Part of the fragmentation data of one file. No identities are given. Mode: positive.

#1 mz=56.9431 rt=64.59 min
top, over 60%: 55.9347
high, 25 to 60%: 56.9426
mid, 5 to 25%: 56.9646	56.0497
low, up to 5%: 57.0560	56.9912

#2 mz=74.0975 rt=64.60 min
top, over 60%: 46.0662
mid, 5 to 25%: 74.0967	57.9347	44.0499	42.0337
low, up to 5%: 55.9343	45.0580	41.9587

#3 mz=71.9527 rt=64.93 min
top, over 60%: 71.9515
mid, 5 to 25%: 57.0583	55.9349	44.0495	43.0535	42.0352
low, up to 5%: 56.3476	56.0506	55.9583	53.0382	43.4536

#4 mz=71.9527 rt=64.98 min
top, over 60%: 71.9519
mid, 5 to 25%: 55.9580	42.0345
low, up to 5%: 55.9339	53.0368	40.0387

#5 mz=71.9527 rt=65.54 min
top, over 60%: 71.9519
high, 25 to 60%: 55.9347
mid, 5 to 25%: 42.0338
low, up to 5%: 62.9273	57.0574	56.0494	55.9576	55.0533	44.0145

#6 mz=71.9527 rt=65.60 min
top, over 60%: 71.9518
mid, 5 to 25%: 55.9571	55.9340	44.0135	42.0338
low, up to 5%: 57.0577	56.0496	44.0484

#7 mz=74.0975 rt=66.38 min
top, over 60%: 46.0658
high, 25 to 60%: 74.0968	44.0500
mid, 5 to 25%: 56.9398
low, up to 5%: 47.9523	45.0568	42.0339	41.9593

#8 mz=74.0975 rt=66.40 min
top, over 60%: 46.0657
high, 25 to 60%: 74.0965	44.0499
mid, 5 to 25%: 58.0644	45.0580	42.0338
low, up to 5%: 56.9352

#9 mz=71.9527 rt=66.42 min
top, over 60%: 71.9519
mid, 5 to 25%: 58.0346	56.9631	55.9571	42.0338
low, up to 5%: 57.5258	55.9310	53.9390

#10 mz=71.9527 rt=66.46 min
top, over 60%: 71.9519
mid, 5 to 25%: 57.0572	56.0492	55.9577	55.9334	55.0540	53.0388	42.0342
low, up to 5%: 65.3246	55.0758	42.0544	41.0268	40.3210	40.0586

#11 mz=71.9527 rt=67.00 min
top, over 60%: 71.9520
mid, 5 to 25%: 57.0573	55.9574	55.9343	44.0508
low, up to 5%: 56.0478	55.2745	55.0525	54.0358	45.7900	44.0745	43.9521	40.1491	40.0123

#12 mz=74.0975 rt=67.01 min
top, over 60%: 46.0660
mid, 5 to 25%: 74.0961	56.9353	45.0568	44.0499	42.0352

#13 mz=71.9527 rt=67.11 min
top, over 60%: 71.9514
mid, 5 to 25%: 55.9566	55.9342	55.0546	44.0497	43.9526	42.0346
low, up to 5%: 57.0738	57.0581	56.0504	55.0809	43.0185

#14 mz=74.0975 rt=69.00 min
top, over 60%: 46.0655
high, 25 to 60%: 44.0501
mid, 5 to 25%: 74.0964	42.0328
low, up to 5%: 56.9352	46.0374	45.0566	45.0335

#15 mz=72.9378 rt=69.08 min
top, over 60%: 72.9370	55.9345
mid, 5 to 25%: 45.0336
low, up to 5%: 58.0419

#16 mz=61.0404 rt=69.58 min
top, over 60%: 44.0138
mid, 5 to 25%: 44.0492
low, up to 5%: 43.0303

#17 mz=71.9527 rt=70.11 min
top, over 60%: 71.9519
mid, 5 to 25%: 57.0570	55.9575	55.9341	44.0498
low, up to 5%: 56.4965	56.0188	55.0547	41.0395

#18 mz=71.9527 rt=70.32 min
top, over 60%: 71.9513
mid, 5 to 25%: 70.0664	55.9573	55.9342	43.9529	42.0337
low, up to 5%: 55.0538	44.0493	42.9842

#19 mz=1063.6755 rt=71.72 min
top, over 60%: 1063.6722
mid, 5 to 25%: 544.3391	520.3392	104.1067
low, up to 5%: 647.4379	623.4398	545.3421	521.3425	502.3289	184.0729

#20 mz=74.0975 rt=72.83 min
top, over 60%: 46.0656
high, 25 to 60%: 74.0972
mid, 5 to 25%: 45.0581	44.0499	41.9565
low, up to 5%: 57.9341

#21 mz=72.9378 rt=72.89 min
top, over 60%: 72.9370	55.9346
mid, 5 to 25%: 45.0338	44.0507
low, up to 5%: 45.0454	44.9970	43.0193

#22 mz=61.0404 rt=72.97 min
top, over 60%: 44.0134
mid, 5 to 25%: 61.0394
low, up to 5%: 44.1604

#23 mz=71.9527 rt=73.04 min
top, over 60%: 71.9514
high, 25 to 60%: 55.9575
mid, 5 to 25%: 57.0576	55.9347	44.0493	43.0546	42.0346
low, up to 5%: 40.5508	40.2012	40.1157

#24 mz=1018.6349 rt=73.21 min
top, over 60%: 1018.6322
high, 25 to 60%: 992.6727	991.6705	496.3388	104.1069
mid, 5 to 25%: 497.3408	184.0724
low, up to 5%: 993.6741	653.3540	599.4392	550.2542	478.3290	105.1110	86.0952

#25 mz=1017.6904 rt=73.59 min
top, over 60%: 1017.6863
mid, 5 to 25%: 522.3544	496.3380	184.0736	104.1062
low, up to 5%: 899.0753	625.4517	544.3436	536.3717	523.3531	510.3555	497.3419	478.3259	60.0794

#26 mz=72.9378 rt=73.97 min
top, over 60%: 72.9369	55.9346
mid, 5 to 25%: 55.9553	45.0338

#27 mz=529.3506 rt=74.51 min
top, over 60%: 529.3484	307.1875
mid, 5 to 25%: 308.1890	289.1774	104.1063
low, up to 5%: 522.3546	245.1496	44.0504

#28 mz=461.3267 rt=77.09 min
top, over 60%: 245.1504
high, 25 to 60%: 239.1618
mid, 5 to 25%: 461.3235
low, up to 5%: 301.2132	246.1541	240.1628	223.1661

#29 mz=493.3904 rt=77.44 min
top, over 60%: 475.3773	457.3666	439.3555
high, 25 to 60%: 343.2622	135.1167	99.0804	95.0856	81.0692	71.0862
mid, 5 to 25%: 359.2925	331.2625	141.1263	123.1162	109.1012

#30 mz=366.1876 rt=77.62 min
top, over 60%: 334.1583	277.0881	238.0648	170.0020	155.9868
high, 25 to 60%: 332.1434	320.1969	291.1033	275.0719	251.0721	237.0568	224.0486	141.9709	133.9816

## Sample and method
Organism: Homo sapiens
Acquired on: 6545 Q-TOF LC/MS
Dose: 25 uL injection
Dataset: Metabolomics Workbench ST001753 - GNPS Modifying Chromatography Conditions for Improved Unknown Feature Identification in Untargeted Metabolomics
